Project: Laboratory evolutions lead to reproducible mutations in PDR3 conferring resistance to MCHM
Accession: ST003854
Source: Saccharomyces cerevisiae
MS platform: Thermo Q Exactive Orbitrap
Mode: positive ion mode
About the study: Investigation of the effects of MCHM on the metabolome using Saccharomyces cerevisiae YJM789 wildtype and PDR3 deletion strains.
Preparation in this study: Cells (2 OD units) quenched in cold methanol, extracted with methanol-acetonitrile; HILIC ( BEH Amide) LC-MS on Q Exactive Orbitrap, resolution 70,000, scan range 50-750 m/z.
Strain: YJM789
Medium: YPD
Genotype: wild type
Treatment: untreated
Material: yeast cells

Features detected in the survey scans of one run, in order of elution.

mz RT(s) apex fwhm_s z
289.889 188 4.6e5 5 -
140.962 188 3.8e5 6 -
743.178 188 3.8e5 6 -
89.504 188 3.3e5 7 -
92.006 188 2.9e5 8 -
262.152 188 2.8e5 5 -
364.342 188 2.1e5 22 -
69.495 188 1.5e5 4 -
208.477 188 1.5e5 6 -
153.994 188 1.6e6 6 -
108.016 188 1.5e6 22 -
287.889 188 1.2e6 7 -
99.010 188 1.1e6 24 -
97.515 188 1.1e6 22 -
257.465 188 8.0e5 5 -
243.018 188 7.9e5 22 -
130.035 188 5.9e5 6 -
115.059 188 5.6e5 4 -
304.892 188 5.5e5 9 -
222.017 188 5.0e5 21 -
157.006 188 5.0e5 22 -
327.918 188 4.9e5 5 -
170.985 188 4.8e5 23 -
326.920 188 4.8e5 8 -
90.006 188 4.3e5 13 -
139.963 188 4.2e5 11 -
223.015 188 4.2e5 6 -
159.969 188 4.1e5 10 -
199.996 188 3.7e5 21 -
743.216 188 3.4e5 5 -
195.020 188 3.2e5 7 -
299.913 188 3.1e5 20 -
200.995 188 2.5e5 6 -
375.899 188 2.2e5 6 -
251.960 188 2.0e5 16 -
173.996 188 2.0e5 16 -
286.892 188 1.8e5 3 -
99.014 189 1.9e6 22 -
138.996 189 1.8e6 22 -
98.014 189 1.3e6 5 -
77.999 189 1.0e6 21 -
95.546 189 9.6e5 5 -
155.991 189 8.1e5 23 -
90.008 189 7.6e5 9 -
97.969 189 6.6e5 12 -
180.022 189 5.9e5 22 -
213.983 189 5.6e5 22 -
74.531 189 5.5e5 3 -
99.013 189 5.5e5 23 -
255.939 189 5.4e5 4 -
160.965 189 4.6e5 22 -
200.974 189 4.0e5 10 2
104.049 189 4.0e5 4 -
83.537 189 3.4e5 5 -
183.982 189 3.3e5 19 -
276.897 189 3.2e5 8 -
112.967 189 3.0e5 6 -
247.943 189 2.8e5 24 -
385.693 189 2.6e5 4 -
131.975 189 2.5e5 20 -
155.503 189 2.5e5 3 -
262.173 189 2.0e5 25 -
115.558 190 1.6e6 4 -
152.036 190 1.4e6 5 -
296.966 190 1.4e6 4 -
170.041 190 1.3e6 5 -
124.042 190 8.9e5 4 -
110.009 190 8.8e5 4 -
147.072 190 8.7e5 5 -
141.051 190 8.4e5 4 -
415.854 190 8.0e5 3 3
129.959 190 7.6e5 21 -
175.492 190 6.1e5 9 -
115.059 190 6.0e5 5 -
169.046 190 5.9e5 4 -
74.033 190 5.9e5 5 -
104.547 190 5.3e5 4 -
103.051 190 5.3e5 5 -
82.014 190 5.3e5 5 -
117.028 190 4.9e5 22 -
168.484 190 4.6e5 8 -
118.526 190 4.4e5 24 -
53.019 190 4.3e5 6 -
111.969 190 3.7e5 24 -
194.060 190 3.4e5 4 -
74.034 190 3.4e5 4 -
92.041 190 3.2e5 4 -
315.972 190 3.0e5 4 -
203.007 190 3.0e5 3 -
185.964 190 2.8e5 4 -
96.961 190 2.8e5 21 -
211.068 190 2.5e5 4 -
298.964 190 2.5e5 3 -
300.921 190 2.5e5 16 -
199.976 190 2.5e5 18 -
87.005 190 2.1e5 11 -
67.997 190 2.1e5 6 -
268.176 190 1.9e5 16 -
244.947 190 1.5e5 3 -
199.009 190 1.2e5 6 -
227.983 191 1.2e6 66 -
183.986 191 8.7e5 22 -
555.596 191 7.5e5 3 3
172.957 191 6.4e5 23 -
110.037 191 4.5e5 9 -
137.526 191 4.2e5 5 -
194.022 191 3.8e5 23 -
409.890 191 2.7e5 19 -
153.011 191 2.2e5 19 -
188.458 191 2.0e5 18 -
190.112 192 1.5e6 4 -
153.501 192 1.0e6 9 -
264.967 192 8.2e5 10 -
393.914 192 7.1e5 5 -
72.938 192 3.1e5 22 -
154.997 192 2.8e5 6 -
174.014 192 2.6e5 20 -
154.967 192 2.5e5 18 -
206.127 192 2.3e5 6 -
215.980 192 2.0e5 5 -
115.016 192 1.9e6 5 -
146.981 192 1.6e6 19 -
116.015 192 1.4e6 4 -
156.593 192 1.3e6 4 -
103.508 192 7.1e5 6 -
237.020 192 5.3e5 14 -
149.953 192 4.4e5 6 -
167.780 192 4.4e5 4 -
94.503 192 4.0e5 4 -
249.458 192 3.8e5 6 -
408.543 192 3.7e5 6 -
235.640 192 3.3e5 3 -
196.994 192 3.2e5 18 -
162.985 192 2.9e5 3 -
209.986 192 2.8e5 3 -
151.950 192 2.5e5 3 -
193.999 192 1.7e5 8 -
256.176 192 1.7e5 15 -
194.975 193 1.6e6 4 -
130.522 193 1.4e6 19 -
102.510 193 1.2e6 5 -
251.167 193 7.8e5 4 -
104.508 193 5.7e5 4 -
93.505 193 5.6e5 4 -
192.124 193 5.0e5 5 -
114.519 193 3.1e5 4 -
284.172 193 2.4e5 4 -
199.132 194 1.3e6 5 -
175.583 194 5.5e5 4 -
213.135 194 3.9e5 13 -
223.161 194 3.7e5 4 -
149.110 194 3.6e5 4 -
294.690 194 2.7e5 4 -
108.023 194 2.4e5 22 -
103.956 194 2.2e5 16 -
123.081 194 1.9e5 6 -
208.653 195 1.2e6 6 2
194.650 195 9.2e5 7 -
280.812 195 6.8e5 5 3
113.518 195 4.5e5 10 -
119.014 195 4.0e5 16 -
222.656 195 4.0e5 5 -
189.980 195 3.1e5 20 -
434.427 195 3.0e5 3 -
166.991 195 1.7e5 7 -
191.978 195 1.6e5 10 -
239.149 195 1.3e5 5 -
279.165 196 1.1e6 5 3
430.433 196 8.8e5 4 2
573.576 196 7.3e5 3 3
111.035 196 4.2e5 5 -
198.491 196 4.0e5 8 -
193.492 196 3.8e5 12 -
103.533 196 3.6e5 11 -
79.516 196 2.2e5 7 -
215.486 196 2.1e5 11 -
230.890 196 2.1e5 6 -
184.486 196 2.1e5 19 -
177.977 196 2.0e5 19 -
310.948 196 1.9e5 10 -
171.006 196 1.9e6 8 -
271.917 196 1.5e6 8 -
146.500 196 1.3e6 5 -
227.046 196 1.2e6 10 -
143.061 196 1.1e6 7 -
84.960 196 1.1e6 7 -
123.546 196 1.0e6 10 -
163.491 196 1.0e6 7 -
154.486 196 9.9e5 6 -
190.505 196 8.6e5 7 -
113.534 196 8.1e5 8 -
83.518 196 8.1e5 9 -
143.997 196 7.5e5 6 -
192.999 196 7.1e5 7 -
169.991 196 6.9e5 6 -
79.019 196 6.9e5 5 -
106.029 196 6.8e5 10 -
240.162 196 6.7e5 10 -
167.515 196 6.4e5 6 -
226.146 196 5.6e5 10 -
